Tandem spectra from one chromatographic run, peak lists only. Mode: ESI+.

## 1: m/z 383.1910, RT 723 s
strong (>30%): 286.1611
medium (5-30%): 171.0490 173.0441 268.1670 287.1240

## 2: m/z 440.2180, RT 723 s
strong (>30%): 286.0930 325.1291
medium (5-30%): 170.9820 268.1741 287.0070 326.1790 383.2041 422.1760 423.0721
weak (<5%): 250.0801

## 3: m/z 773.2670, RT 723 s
strong (>30%): 658.2260 659.2820 708.3160 737.3441 754.2690 755.3091 756.1860
medium (5-30%): 702.2480 726.2341 744.2120

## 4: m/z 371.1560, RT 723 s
strong (>30%): 120.1231 252.0701
medium (5-30%): 195.0050 325.1681 328.0540 329.1490 343.1140 352.1650 353.1741 354.1540

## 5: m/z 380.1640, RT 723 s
strong (>30%): 236.1220 351.1390 352.1701 353.1811 361.1320 362.2461 363.1850
medium (5-30%): 265.0681 334.1571 335.1530

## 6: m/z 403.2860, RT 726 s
strong (>30%): 329.1801
medium (5-30%): 301.2090 302.2340 318.2050 330.1651 386.1811
weak (<5%): 273.1841

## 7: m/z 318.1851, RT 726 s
strong (>30%): 120.0501 233.1391 261.1131 273.1121
medium (5-30%): 233.9001 262.0260 274.0861
weak (<5%): 171.1371

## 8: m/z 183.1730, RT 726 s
strong (>30%): 138.0521 155.1731
medium (5-30%): 127.0811 139.0861 156.1121
weak (<5%): 69.9441

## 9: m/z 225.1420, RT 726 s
strong (>30%): 182.1231
medium (5-30%): 112.0451 169.1211 170.1220 181.0961 183.1040 196.0821 197.1221 198.1480 207.1561

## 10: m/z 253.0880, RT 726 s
strong (>30%): 225.0741
medium (5-30%): 211.0840 224.2251 225.9970 235.1481 243.0771
weak (<5%): 212.0491 236.0981

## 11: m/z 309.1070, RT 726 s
strong (>30%): 281.0840
medium (5-30%): 261.0930 282.1230 299.1220
weak (<5%): 280.2211 300.1301

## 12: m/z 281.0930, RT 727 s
strong (>30%): 225.1081 251.1100 253.0931
medium (5-30%): 195.0761 207.1251 235.1251 237.1581 238.0921 252.0271 263.0620

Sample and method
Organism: Trichophyton erinacei
Instrument: Orbitrap Fusion
Study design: Culture broth extracts of the dermatophyte Trichophyton erinacei type strain were profiled by LC-MS and molecular networking to detect beta-lactam antibiotics. A pure penicillin G standard was run for comparison.
This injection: medium: Sabouraud dextrose broth; strain: IMI 101051; extract: HP-20 resin, acetone eluate; material: culture broth extract
Dataset: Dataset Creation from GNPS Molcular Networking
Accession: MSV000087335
